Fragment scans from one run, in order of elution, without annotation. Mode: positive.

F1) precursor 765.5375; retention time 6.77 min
115.078	47
129.990	76
156.096	67
186.050	48
209.188	100
220.924	64
227.063	62
270.978	55
277.796	52
283.260	64
285.088	57
298.177	60
299.075	71
303.209	83
305.150	78
307.138	52
313.213	62
324.992	66
343.229	55
374.741	66
385.193	55
414.724	52
484.218	45
496.750	74
540.088	55
541.824	66
569.290	60
569.357	66
594.719	85
607.814	59
641.665	64
685.450	57
709.387	48
752.126	55
763.407	52
763.621	57

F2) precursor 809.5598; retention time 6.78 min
103.061	25
149.057	38
218.917	32
226.948	32
318.875	43
320.156	25
382.218	26
385.279	27
426.969	32
439.739	28
444.199	27
457.295	23
466.027	31
477.684	27
493.145	37
505.886	27
523.423	36
543.479	47
545.058	28
572.286	32
573.196	39
582.723	27
586.438	27
619.345	28
619.662	29
630.066	32
682.884	30
705.834	31
732.517	22
734.490	24
762.599	23
764.529	35
765.063	30
797.598	28
806.532	23
809.557	100

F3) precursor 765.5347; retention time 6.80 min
179.117	10
184.073	10
184.884	13
189.119	10
244.160	13
281.110	12
287.139	9
301.134	11
307.233	9
339.904	11
366.011	11
367.170	12
423.755	10
429.185	11
432.817	15
437.192	10
442.008	10
443.755	9
466.827	8
498.673	14
507.306	9
532.019	9
533.747	16
560.378	8
593.186	12
600.963	9
622.867	12
630.751	9
634.606	10
640.844	11
678.491	9
687.443	13
711.393	11
722.440	9
741.709	10
765.528	100

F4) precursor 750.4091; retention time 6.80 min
66.088	22
107.968	19
137.094	26
163.073	27
218.949	20
231.052	21
261.186	25
303.182	24
305.233	18
331.135	20
334.061	19
371.181	21
391.307	20
409.258	18
433.364	28
469.290	16
487.161	16
489.176	16
489.206	17
503.337	23
507.225	21
515.213	26
550.691	18
598.516	26
656.288	19
663.421	19
681.335	17
685.451	21
693.319	20
695.353	34
709.384	51
710.394	64
711.383	100
712.379	50
713.363	19
747.831	22

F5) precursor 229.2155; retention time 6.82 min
100.957	48
157.080	41
158.094	57
160.120	25
169.080	64
170.094	44
171.105	37
183.083	46
184.103	100
185.117	48
186.112	38
197.101	60
198.131	40
205.260	5
209.099	37
212.132	14
226.090	47

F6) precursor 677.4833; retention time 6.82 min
107.089	4
129.987	4
137.057	4
166.083	5
184.890	4
185.903	4
190.048	4
199.172	4
214.114	4
250.184	3
261.994	4
277.212	4
334.272	4
341.042	4
352.734	4
367.067	4
375.300	4
381.164	4
414.076	4
414.270	4
420.757	3
434.848	5
437.180	3
437.275	4
472.200	3
475.264	4
481.272	5
483.312	4
500.025	4
559.884	4
567.321	4
598.039	5
620.014	4
624.209	4
670.984	4
677.480	100

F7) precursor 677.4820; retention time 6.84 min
129.983	3
288.919	3
296.204	2
313.182	2
338.298	3
341.204	2
343.207	2
380.089	2
395.789	3
399.858	2
409.141	2
413.484	2
415.137	3
422.252	2
438.671	2
449.864	2
474.860	2
476.771	2
481.236	2
495.269	3
511.142	3
526.821	2
549.939	2
565.568	3
576.264	3
576.642	3
582.252	2
596.536	2
617.974	2
628.419	2
647.836	3
661.460	2
664.677	2
665.668	2
675.123	2
677.479	100

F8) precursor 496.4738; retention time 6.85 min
95.089	29
102.087	35
109.098	41
128.955	31
140.888	32
142.935	32
187.950	32
195.946	22
197.138	25
219.020	31
241.122	37
272.954	43
273.177	31
282.062	24
282.205	29
290.881	37
296.787	22
314.935	31
335.164	30
338.060	22
338.335	36
339.322	100
340.340	67
341.244	18
351.221	21
351.830	29
356.342	41
357.341	27
368.368	15
396.380	39
397.381	35
422.256	43
438.358	29
443.227	31
457.341	28
478.480	31

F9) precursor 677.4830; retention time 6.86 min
195.097	10
252.867	9
268.056	10
311.254	10
332.215	7
335.168	9
347.920	7
357.136	8
361.153	10
365.208	9
388.799	8
397.751	8
406.091	15
407.833	9
418.864	12
419.243	7
421.202	9
468.742	8
486.524	10
493.225	8
495.265	7
501.334	10
507.046	8
519.119	9
523.341	7
554.569	8
564.395	7
565.393	7
567.326	10
576.101	7
611.012	7
674.344	10
675.424	9
675.479	8
675.931	8
677.476	100

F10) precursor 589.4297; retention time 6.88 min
127.105	3
143.118	3
171.068	4
183.935	3
184.889	4
185.003	4
219.072	5
233.113	3
250.174	3
276.844	3
289.155	4
305.076	4
362.186	3
375.241	3
385.216	4
387.234	3
393.210	3
393.431	3
408.681	3
418.249	3
421.418	4
458.316	5
459.727	5
465.722	3
470.437	3
481.291	4
485.791	4
501.828	3
531.339	3
549.397	4
553.412	4
561.829	3
583.203	3
586.389	4
586.987	4
589.427	100

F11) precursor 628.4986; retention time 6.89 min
95.069	42
133.085	100
177.108	42
179.119	41
220.944	40
239.141	56
247.897	33
248.126	40
252.873	31
254.287	28
271.148	43
300.674	51
302.139	47
309.203	42
312.706	45
329.232	33
352.804	38
368.348	51
371.779	34
383.756	47
398.712	31
421.843	44
432.675	44
441.305	28
451.414	32
468.057	45
485.870	36
495.300	36
562.773	41
566.353	49
569.380	53
587.590	55
610.239	33
621.293	33
626.413	69
626.448	38

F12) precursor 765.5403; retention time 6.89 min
53.062	84
123.939	92
135.002	54
144.045	82
192.098	50
280.792	52
283.249	40
308.899	74
317.277	70
324.859	64
336.283	50
356.158	92
356.925	66
363.752	58
375.442	52
381.136	76
394.830	76
396.834	78
424.049	64
426.261	60
432.195	60
450.332	70
479.908	84
480.344	64
489.302	62
516.451	62
521.889	64
545.327	86
552.705	60
552.986	76
576.751	62
585.440	100
586.813	56
613.853	58
685.434	66
753.878	56

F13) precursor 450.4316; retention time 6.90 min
107.968	24
109.102	39
121.101	29
124.116	26
147.110	41
185.109	34
192.117	27
205.009	35
211.150	29
213.092	44
215.087	36
225.132	19
233.025	35
235.169	39
253.849	23
254.112	34
254.220	33
284.248	35
287.236	30
311.294	100
312.301	26
321.228	33
334.282	28
343.125	22
368.338	34
374.224	18
380.810	24
384.271	33
387.379	33
405.156	20
448.433	21

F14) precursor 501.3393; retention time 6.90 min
91.919	36
98.937	36
156.073	20
158.966	32
167.075	28
185.092	28
185.128	21
203.070	18
242.146	26
250.010	28
252.816	20
252.981	20
263.126	27
272.260	26
277.136	27
278.144	23
289.897	26
292.791	21
295.215	31
301.154	22
320.864	23
338.221	34
339.338	28
341.240	26
378.073	16
378.677	16
380.068	17
380.158	22
401.247	24
415.175	32
417.777	28
424.274	23
462.407	39
496.678	36
499.179	21
501.337	100

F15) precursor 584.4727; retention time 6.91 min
123.107	27
124.116	39
128.108	37
133.086	61
160.879	46
177.114	78
186.903	26
195.128	39
197.982	32
203.175	37
205.040	35
206.093	29
217.127	27
244.842	33
250.181	39
299.051	26
311.293	100
311.322	50
312.296	50
343.166	35
362.133	26
368.341	38
369.350	36
379.883	29
379.987	29
385.775	28
393.211	41
540.532	35
543.414	27
547.491	28
563.402	45
581.474	29
581.517	36
582.364	76
582.415	40
582.463	27

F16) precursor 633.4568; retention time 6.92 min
100.076	100
128.948	59
135.111	86
158.996	69
209.153	63
280.219	57
292.863	74
300.878	67
327.927	59
331.023	86
336.817	49
382.689	67
395.955	51
405.329	67
421.124	59
438.741	59
447.355	61
448.792	65
463.817	65
468.264	59
471.318	76
484.774	49
529.565	65
551.382	53
555.859	53
563.345	67
564.423	86
587.195	49
590.372	76
593.472	59
597.532	59
611.361	57
630.439	61
630.600	47
631.370	74
631.420	67

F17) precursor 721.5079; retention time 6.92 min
49.077	20
115.069	20
213.139	25
213.255	4
248.280	21
265.962	22
301.002	14
325.258	20
341.854	17
352.778	5
356.252	9
383.920	12
387.266	5
432.481	13
449.901	20
451.837	22
491.092	18
532.198	8
536.232	7
555.268	11
563.189	13
610.913	13
615.250	11
624.741	8
634.059	13
642.542	15
663.441	12
667.697	21
670.978	16
685.450	11
689.510	8
719.508	13
721.497	100

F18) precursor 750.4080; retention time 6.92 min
147.115	20
161.129	22
228.135	17
269.103	17
277.003	17
282.804	26
337.061	17
353.055	19
353.800	20
361.316	17
368.353	19
383.651	16
402.217	17
412.339	27
413.148	20
427.232	21
427.495	17
441.786	17
472.174	23
473.984	18
487.178	16
637.301	16
656.318	19
661.468	19
693.366	32
694.337	23
695.344	16
697.362	20
709.380	87
709.447	18
709.567	20
710.393	90
711.368	100
711.434	17
712.387	31
713.397	17

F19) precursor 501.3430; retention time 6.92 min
112.076	96
137.008	98
158.956	55
163.152	80
206.082	71
215.902	86
229.191	71
253.244	73
273.105	82
281.801	43
306.190	82
313.245	88
319.735	29
322.882	71
332.132	88
335.248	41
341.222	22
348.689	75
355.182	76
372.125	57
379.154	45
395.222	88
433.371	45
443.205	69
463.778	100
495.654	20
498.366	59
499.325	53
499.379	75

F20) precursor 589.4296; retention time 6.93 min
109.098	13
135.106	18
168.111	13
184.892	20
195.031	14
250.174	10
273.207	9
290.850	11
291.231	17
294.176	16
320.779	13
320.865	13
349.031	16
358.846	8
367.147	11
390.225	12
447.376	10
471.362	12
477.257	9
491.816	9
506.172	14
529.451	8
535.463	9
542.630	21
545.355	8
550.402	8
551.415	10
567.530	8
574.349	13
577.698	8
587.359	12
587.479	13
587.697	12
587.885	9
589.426	100

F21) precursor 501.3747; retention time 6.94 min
97.041	8
117.148	7
127.005	10
146.153	8
158.964	9
174.070	7
181.090	6
184.170	9
207.195	7
244.120	9
252.877	6
255.921	6
259.946	9
298.136	11
305.154	9
313.802	6
337.106	8
339.133	7
352.158	5
357.354	10
363.210	9
368.040	5
387.313	9
390.107	6
398.005	5
401.216	7
403.284	6
403.360	6
406.452	9
421.263	6
444.396	6
457.477	6
482.472	6
498.317	6
499.376	8
501.375	100

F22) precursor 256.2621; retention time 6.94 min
111.063	8
131.079	15
138.854	23
139.110	23
149.946	21
152.061	29
156.885	18
165.064	20
167.008	13
167.088	20
169.088	18
170.093	20
171.105	11
179.954	28
180.074	21
183.097	14
183.143	5
184.114	26
184.203	20
185.922	20
186.164	10
196.013	13
198.137	23
200.108	23
201.211	19
203.879	28
205.066	10
210.125	18
212.126	22
220.879	25
256.259	100

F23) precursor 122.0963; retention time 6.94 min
106.065	100
107.064	37
108.074	53
122.098	57

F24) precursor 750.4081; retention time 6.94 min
118.106	29
147.117	28
184.890	23
242.831	20
252.073	21
269.094	34
307.840	21
308.860	22
315.051	25
317.040	26
380.247	23
391.201	23
395.919	23
401.152	21
410.833	23
451.313	25
454.905	23
467.132	22
482.376	27
487.438	22
495.402	22
497.415	23
499.442	22
500.790	27
627.785	21
632.421	23
654.301	23
677.304	20
693.342	57
694.341	20
709.378	100
710.388	52
710.463	26
711.371	58
712.369	34
741.367	21

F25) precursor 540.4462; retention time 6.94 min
45.959	52
107.962	72
133.083	61
134.097	52
136.082	61
156.955	49
157.105	79
163.941	61
167.992	64
172.161	67
184.891	77
200.996	56
208.860	57
229.927	61
247.168	80
252.873	64
256.268	59
257.832	46
263.039	59
273.250	46
282.296	71
284.188	95
285.001	74
290.121	90
313.153	51
322.846	77
327.203	52
335.091	92
403.348	46
500.381	59
501.414	46
510.305	56
537.265	48
537.395	90
538.358	100
538.530	64

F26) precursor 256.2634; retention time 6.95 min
78.113	30
95.085	41
97.067	23
100.989	25
102.089	85
115.964	27
116.105	25
121.104	32
126.969	31
131.092	24
133.101	25
140.138	25
143.073	30
144.132	28
149.948	30
152.061	29
154.969	31
158.079	29
158.095	23
158.144	24
166.150	27
167.086	27
171.103	27
172.103	28
182.096	28
184.119	34
185.120	28
186.172	28
186.196	34
192.877	33
194.905	23
197.085	24
211.127	27
218.843	32
250.039	24
256.264	100

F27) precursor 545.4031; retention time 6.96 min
120.863	11
133.053	6
146.023	9
155.969	6
163.144	6
191.106	9
199.124	8
203.022	7
207.186	5
249.014	6
250.014	7
258.113	5
261.215	6
269.698	5
272.171	7
277.829	7
291.220	8
303.826	5
306.107	8
309.032	7
310.829	8
318.942	8
397.191	4
405.044	6
411.289	8
412.279	6
427.203	5
434.329	7
444.237	7
451.507	7
494.215	5
503.332	7
505.352	6
522.189	5
543.331	5
545.398	100

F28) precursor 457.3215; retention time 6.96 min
49.908	58
68.884	55
85.025	68
107.052	76
107.085	61
123.085	55
124.112	65
139.110	55
139.879	58
154.095	62
175.201	64
176.053	39
184.886	64
189.166	58
203.107	55
208.892	56
220.028	70
223.133	58
227.069	45
247.214	68
249.184	58
255.049	82
261.115	48
309.193	39
332.328	62
341.895	38
367.181	45
397.152	45
413.217	62
428.207	74
435.865	65
439.317	35
440.344	39
444.077	100
455.338	53
455.479	52

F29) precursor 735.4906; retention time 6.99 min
107.962	20
129.987	25
178.981	43
191.238	25
217.177	38
219.173	24
244.879	22
274.070	29
290.810	28
309.210	23
337.797	25
341.329	31
346.785	26
351.785	39
356.268	34
360.945	34
368.381	25
369.343	30
378.863	21
386.174	22
391.142	28
392.426	27
394.352	25
406.267	22
407.237	30
431.861	23
447.136	20
451.271	31
484.047	29
505.689	22
534.225	21
597.280	26
635.483	27
645.098	25
733.497	22
735.485	100

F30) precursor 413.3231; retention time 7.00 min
95.081	9
97.089	9
135.111	9
167.078	6
175.064	8
181.847	12
185.079	14
195.128	11
199.130	9
217.096	19
245.971	8
246.780	4
268.793	5
271.751	9
273.138	9
286.262	9
295.191	11
315.390	11
318.214	11
320.947	8
327.152	7
334.036	9
342.186	2
371.228	8
396.256	11
406.191	9
410.124	4
411.245	10
411.382	10
413.322	100

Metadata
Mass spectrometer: maXis
This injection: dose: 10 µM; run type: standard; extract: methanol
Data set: NIH Pharmacologically Active Library
